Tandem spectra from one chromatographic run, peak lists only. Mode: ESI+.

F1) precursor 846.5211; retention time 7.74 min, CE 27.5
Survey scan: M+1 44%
81.070:34 86.097:396 91.950:76 146.982:978 162.956:36 465.240:49 573.490:265 595.472:999 719.464:408 778.539:259

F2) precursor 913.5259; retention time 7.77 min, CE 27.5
86.097:324 91.953:310 113.925:90 146.983:458 645.487:999 669.367:101 693.886:96 769.476:314 828.543:214

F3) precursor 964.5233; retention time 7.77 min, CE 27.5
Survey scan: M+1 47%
78.101:50 86.097:169 91.952:520 124.008:51 146.982:535 264.223:54 337.277:69 380.408:69 645.487:999 769.479:328 828.545:228 832.166:70 891.825:66 928.258:69 957.881:66

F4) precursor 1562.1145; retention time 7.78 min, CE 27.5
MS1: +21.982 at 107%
114.341:37 146.981:75 184.074:999 184.763:51 278.129:60 344.673:61 372.891:74 645.489:218 769.482:87 918.385:90 1107.558:76

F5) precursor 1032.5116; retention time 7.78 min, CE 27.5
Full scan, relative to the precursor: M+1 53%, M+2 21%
86.097:112 91.951:303 126.869:77 132.052:84 146.982:278 645.486:999 769.473:342 828.559:399

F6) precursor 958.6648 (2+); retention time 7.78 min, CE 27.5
145.614:70 146.983:102 193.915:105 208.408:85 253.034:99 309.280:999 478.847:117 527.343:119 701.638:118 858.437:128 1327.243:150 1330.552:187

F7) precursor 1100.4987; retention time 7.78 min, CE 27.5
86.097:204 91.949:622 146.982:299 645.488:999 758.205:146 769.475:424 828.552:285 871.435:197

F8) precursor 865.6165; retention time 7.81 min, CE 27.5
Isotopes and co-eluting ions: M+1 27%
91.953:999 169.855:204 172.972:223 184.075:446 253.886:205 260.717:249 260.745:216 282.931:245

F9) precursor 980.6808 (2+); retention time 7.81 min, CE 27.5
192.068:91 301.114:97 301.944:105 309.280:999 310.283:145 338.518:102 481.498:105 574.003:112 581.666:141 1475.829:143

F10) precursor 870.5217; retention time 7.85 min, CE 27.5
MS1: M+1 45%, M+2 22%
63.087:65 86.097:269 91.951:245 146.982:517 290.723:73 309.283:76 469.669:84 597.489:138 619.472:999 627.677:75 743.467:317 802.539:110

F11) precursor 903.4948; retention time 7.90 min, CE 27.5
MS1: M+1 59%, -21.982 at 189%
91.953:46 268.982:33 286.991:999 305.002:73 485.205:44 647.256:30 903.501:157

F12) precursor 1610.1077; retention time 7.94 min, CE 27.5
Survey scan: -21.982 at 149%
128.866:131 146.982:527 151.599:131 191.936:148 301.972:179 377.108:188 591.425:280 621.492:819 645.486:999 745.482:417 804.544:275 914.273:246 991.788:299

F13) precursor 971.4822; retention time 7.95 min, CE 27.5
91.948:111 91.954:195 257.146:71 286.991:999 510.282:73 778.826:84 903.491:427 907.315:75

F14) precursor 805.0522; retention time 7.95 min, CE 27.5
67.055:32 81.070:44 86.097:273 95.086:37 146.982:999 184.074:110 465.239:48 599.506:167 600.506:36 621.487:498 622.492:84 745.480:65

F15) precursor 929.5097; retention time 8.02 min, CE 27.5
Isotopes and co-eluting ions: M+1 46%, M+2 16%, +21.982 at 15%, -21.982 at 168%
91.953:93 286.958:32 286.991:999 305.002:60 929.514:181

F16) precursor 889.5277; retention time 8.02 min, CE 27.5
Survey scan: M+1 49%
86.097:383 91.948:163 91.954:219 146.982:723 186.043:91 250.811:67 329.974:69 370.073:73 449.116:72 548.408:76 599.503:247 621.390:81 621.486:999 745.481:322 804.550:283

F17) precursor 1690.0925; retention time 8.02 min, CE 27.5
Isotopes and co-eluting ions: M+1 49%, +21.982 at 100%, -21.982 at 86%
129.158:115 146.982:605 212.611:203 300.525:179 380.410:196 516.640:209 555.661:278 572.608:260 621.490:999 622.494:435 694.653:215 745.478:390

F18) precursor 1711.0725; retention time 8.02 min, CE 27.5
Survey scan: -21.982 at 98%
123.068:148 142.316:158 146.982:813 146.988:110 194.430:147 409.696:242 621.486:999 622.492:449 745.484:447 1635.585:298

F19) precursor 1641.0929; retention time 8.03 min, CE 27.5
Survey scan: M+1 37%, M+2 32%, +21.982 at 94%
146.982:354 183.972:150 184.074:999 189.493:126 621.488:326 622.487:224 746.488:214 766.714:189 1069.315:209 1160.530:200 1356.322:207 1461.099:235 1491.457:212

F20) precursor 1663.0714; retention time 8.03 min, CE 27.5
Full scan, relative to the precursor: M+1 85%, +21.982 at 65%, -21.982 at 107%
146.983:577 174.233:208 309.063:284 451.491:339 621.488:999 745.483:664 765.040:335 1135.422:384 1492.093:359 1573.575:405

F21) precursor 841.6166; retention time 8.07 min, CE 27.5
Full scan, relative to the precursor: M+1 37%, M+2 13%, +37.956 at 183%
91.948:482 91.954:956 101.077:244 181.854:299 184.075:999 676.306:382

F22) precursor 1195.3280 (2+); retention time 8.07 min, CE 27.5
173.973:84 203.792:104 256.701:120 264.235:89 275.320:105 576.303:120 599.506:253 621.487:999 622.486:175 655.841:137 677.755:130 686.034:132 745.482:421 746.476:174 804.555:620 805.557:164

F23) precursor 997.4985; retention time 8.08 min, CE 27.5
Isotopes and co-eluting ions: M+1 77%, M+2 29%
91.950:560 91.956:200 286.992:999 297.299:119 397.697:103 587.153:117 862.843:123 900.152:140 929.508:400

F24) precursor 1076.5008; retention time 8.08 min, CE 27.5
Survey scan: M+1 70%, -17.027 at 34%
86.097:268 91.950:743 146.982:847 422.425:210 599.507:378 621.487:999 745.473:613 804.547:882

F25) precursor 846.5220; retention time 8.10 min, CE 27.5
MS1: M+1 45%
68.973:83 82.047:106 86.097:480 91.953:405 146.982:999 290.179:97 393.202:117 525.438:102 573.491:247 595.471:980 719.461:380 725.500:117 778.532:235

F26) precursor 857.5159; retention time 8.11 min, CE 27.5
86.097:48 184.074:999 185.078:111 283.020:200 575.506:31

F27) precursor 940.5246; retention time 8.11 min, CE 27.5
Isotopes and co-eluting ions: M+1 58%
86.097:277 91.954:317 102.974:91 106.136:120 142.071:95 146.982:903 171.960:105 599.507:162 604.951:111 621.401:120 621.488:999 745.477:397 804.543:239

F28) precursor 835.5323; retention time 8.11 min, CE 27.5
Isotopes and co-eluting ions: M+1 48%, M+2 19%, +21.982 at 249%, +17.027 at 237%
84.033:77 91.952:429 128.160:78 184.074:999 185.078:219 186.079:287 188.861:92 352.248:92

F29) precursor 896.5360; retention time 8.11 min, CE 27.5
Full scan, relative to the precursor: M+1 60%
86.097:187 91.949:266 91.955:193 99.970:86 146.982:488 400.225:92 501.540:89 530.560:85 645.488:999 769.476:222 828.554:202

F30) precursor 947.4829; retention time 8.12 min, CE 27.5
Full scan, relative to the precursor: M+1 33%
91.949:237 146.109:105 146.982:177 286.990:999 355.017:118 642.817:117 654.904:113 696.505:207 879.497:570

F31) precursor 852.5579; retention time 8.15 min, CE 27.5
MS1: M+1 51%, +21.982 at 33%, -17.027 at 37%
91.948:390 91.953:999 106.891:279 146.983:326 148.143:266 184.074:469 223.284:319 301.213:295 326.095:278

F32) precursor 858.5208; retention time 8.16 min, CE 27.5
86.097:79 91.949:47 91.955:49 184.074:999 185.078:191 186.078:48 283.019:275 284.024:33 576.509:45 607.467:45

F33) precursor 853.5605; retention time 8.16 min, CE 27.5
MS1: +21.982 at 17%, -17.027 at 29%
91.951:999 200.009:265

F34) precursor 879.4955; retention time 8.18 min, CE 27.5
86.097:150 91.948:68 91.953:102 146.982:277 249.287:69 286.991:999 461.207:108 500.845:70 568.702:62 608.558:70 695.502:72 696.503:272 879.496:191

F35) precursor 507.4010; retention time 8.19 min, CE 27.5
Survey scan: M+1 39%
91.020:159 91.949:277 91.955:338 248.097:185 507.404:999

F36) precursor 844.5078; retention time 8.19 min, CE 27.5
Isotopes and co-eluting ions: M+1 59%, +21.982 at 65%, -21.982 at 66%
73.055:57 75.873:47 84.998:52 91.949:133 91.954:119 120.967:204 124.038:120 184.075:185 204.841:50 217.802:58 222.014:999 231.164:54 645.489:88

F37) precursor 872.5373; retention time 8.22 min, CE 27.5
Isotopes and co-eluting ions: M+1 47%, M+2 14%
66.032:34 67.921:32 69.054:44 73.084:33 86.097:333 91.949:128 95.086:42 146.982:984 280.921:34 341.764:40 599.507:259 621.487:999 745.480:323 804.548:227

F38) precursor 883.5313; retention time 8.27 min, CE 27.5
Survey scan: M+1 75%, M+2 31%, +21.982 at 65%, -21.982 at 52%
85.109:58 91.949:80 91.954:100 184.074:525 256.268:58 283.020:999 308.777:71 379.278:61 482.272:69 601.526:153

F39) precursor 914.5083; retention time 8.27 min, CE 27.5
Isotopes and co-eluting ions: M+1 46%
86.097:394 91.949:301 91.955:232 92.950:118 146.983:729 182.900:124 309.281:203 404.933:128 412.032:147 467.897:138 595.472:999 719.462:470 844.293:136

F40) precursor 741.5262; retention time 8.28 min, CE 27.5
91.954:45 184.074:999 185.078:128 600.512:101

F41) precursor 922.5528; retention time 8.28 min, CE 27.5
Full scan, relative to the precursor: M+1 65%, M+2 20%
86.097:148 146.982:669 166.202:135 206.037:133 380.001:127 572.726:138 577.587:145 671.501:999 694.026:169 795.496:178 828.701:159 854.557:212 908.945:138

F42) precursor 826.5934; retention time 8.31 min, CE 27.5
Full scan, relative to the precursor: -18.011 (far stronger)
91.950:95 91.955:38 166.178:35 184.074:999 467.702:40

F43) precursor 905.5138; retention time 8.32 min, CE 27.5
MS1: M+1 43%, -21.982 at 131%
69.003:99 91.948:239 91.954:225 286.991:999 398.483:123 778.922:189 905.517:201

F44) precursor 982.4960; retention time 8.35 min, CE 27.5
89.060:228 91.953:999 146.982:362 205.960:232 595.472:513 719.461:418 778.541:432 957.189:261

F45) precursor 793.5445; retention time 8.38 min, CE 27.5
74.053:31 86.097:313 91.949:60 146.982:411 184.074:81 542.492:999 588.507:44 610.489:103 666.380:31 666.487:640 725.559:139

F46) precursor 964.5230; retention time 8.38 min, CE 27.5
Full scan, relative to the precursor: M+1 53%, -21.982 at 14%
86.097:283 91.951:557 98.043:99 116.148:85 146.982:431 224.233:88 624.501:150 645.491:166 646.488:999 770.479:259 829.555:194

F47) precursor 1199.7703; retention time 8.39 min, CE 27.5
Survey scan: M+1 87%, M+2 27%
91.948:236 91.954:261 162.057:109 302.944:108 304.119:95 348.217:128 463.224:122 835.762:118 1095.421:114 1199.775:999

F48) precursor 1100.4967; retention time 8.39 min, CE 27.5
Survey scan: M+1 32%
86.097:216 91.950:880 119.968:220 124.158:197 126.038:204 146.982:414 162.157:237 220.967:233 273.076:230 429.024:231 549.986:286 645.484:999 742.877:250 769.476:463 801.603:282 1012.672:288

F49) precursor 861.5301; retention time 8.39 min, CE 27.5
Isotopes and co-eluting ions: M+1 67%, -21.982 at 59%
86.097:255 91.949:313 91.955:287 105.118:179 146.983:354 171.988:274 205.126:181 221.047:204 542.493:999 666.490:836

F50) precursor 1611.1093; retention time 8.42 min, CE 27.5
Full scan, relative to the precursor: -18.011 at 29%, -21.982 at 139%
146.982:276 175.422:47 184.074:999 198.089:91 252.721:53 272.307:53 428.925:73 542.497:121 599.508:80 621.487:318 622.488:135 645.485:637 646.497:382 647.497:87 666.492:104 745.481:83 769.484:193 770.478:127 828.560:83 829.559:105 1011.672:93 1510.187:93

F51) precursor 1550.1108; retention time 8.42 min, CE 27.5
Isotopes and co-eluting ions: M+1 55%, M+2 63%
137.931:32 151.565:41 184.074:999 202.525:40 218.180:38 572.936:69 666.487:62 697.634:73 1058.110:76 1467.266:63 1538.949:66

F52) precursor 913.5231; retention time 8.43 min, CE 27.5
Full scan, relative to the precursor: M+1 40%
67.962:103 85.119:118 86.097:265 91.951:452 146.983:361 206.903:107 213.973:107 645.488:999 769.479:277 828.546:158 908.615:151

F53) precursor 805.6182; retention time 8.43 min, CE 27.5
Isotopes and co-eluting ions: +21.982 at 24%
86.097:49 184.074:999

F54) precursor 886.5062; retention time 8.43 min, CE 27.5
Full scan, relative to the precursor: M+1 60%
74.058:81 81.895:87 86.097:180 91.949:236 91.955:193 146.982:262 212.110:90 294.095:93 346.090:109 396.780:104 489.895:108 623.502:141 645.487:999 732.619:115 769.473:259

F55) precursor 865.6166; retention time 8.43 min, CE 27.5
91.953:985 98.135:209 117.112:205 181.189:242 184.074:999 207.975:231 466.896:289

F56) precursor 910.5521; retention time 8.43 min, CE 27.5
86.097:204 91.952:599 146.982:467 374.428:139 501.550:147 547.183:165 570.922:150 645.487:999 769.488:254

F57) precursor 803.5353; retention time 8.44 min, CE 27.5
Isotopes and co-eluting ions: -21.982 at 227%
91.954:199 138.144:105 184.074:999 217.163:122 366.718:116 449.191:113

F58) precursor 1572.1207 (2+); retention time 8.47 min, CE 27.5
243.910:73 413.452:83 542.494:446 543.494:215 550.324:97 645.490:999 646.493:260 666.482:588 667.489:187 676.726:119 725.566:385 726.554:133 769.484:625 770.486:120 806.568:199 820.590:110 828.556:700 829.540:170 2382.015:134

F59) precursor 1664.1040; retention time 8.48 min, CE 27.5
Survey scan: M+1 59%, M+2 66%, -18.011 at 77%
146.982:273 155.949:98 169.056:95 173.503:105 184.074:683 190.820:133 202.673:105 209.094:123 252.268:122 454.453:131 645.486:999 646.495:470 666.644:167 672.511:199 684.915:165 712.942:163 769.485:260 770.482:222 828.556:278 829.549:181 987.545:160 1602.203:172

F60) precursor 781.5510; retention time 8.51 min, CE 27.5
86.097:49 91.950:145 184.074:999 185.078:121 212.106:90

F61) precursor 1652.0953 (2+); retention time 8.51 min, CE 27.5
385.498:125 405.903:130 432.077:144 526.626:170 542.496:287 593.627:167 645.486:889 646.495:414 666.485:605 667.488:208 725.558:416 769.479:986 770.496:372 828.554:999 829.557:373 1012.105:186 1047.333:215

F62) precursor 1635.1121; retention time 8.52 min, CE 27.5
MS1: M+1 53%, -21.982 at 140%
146.982:214 198.090:41 623.505:88 624.508:58 645.488:999 646.491:545 769.480:326 770.484:212 828.554:161 829.556:114

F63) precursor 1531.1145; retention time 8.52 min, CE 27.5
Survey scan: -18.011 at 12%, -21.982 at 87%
146.982:243 198.090:49 542.408:31 542.493:999 623.506:72 645.487:607 666.486:811 725.559:303 769.479:223 828.555:149

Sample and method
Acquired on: Thermo Q Exactive Orbitrap
Study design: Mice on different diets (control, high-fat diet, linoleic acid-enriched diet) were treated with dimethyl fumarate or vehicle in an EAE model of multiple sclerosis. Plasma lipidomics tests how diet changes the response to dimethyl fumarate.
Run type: pooled QC
Run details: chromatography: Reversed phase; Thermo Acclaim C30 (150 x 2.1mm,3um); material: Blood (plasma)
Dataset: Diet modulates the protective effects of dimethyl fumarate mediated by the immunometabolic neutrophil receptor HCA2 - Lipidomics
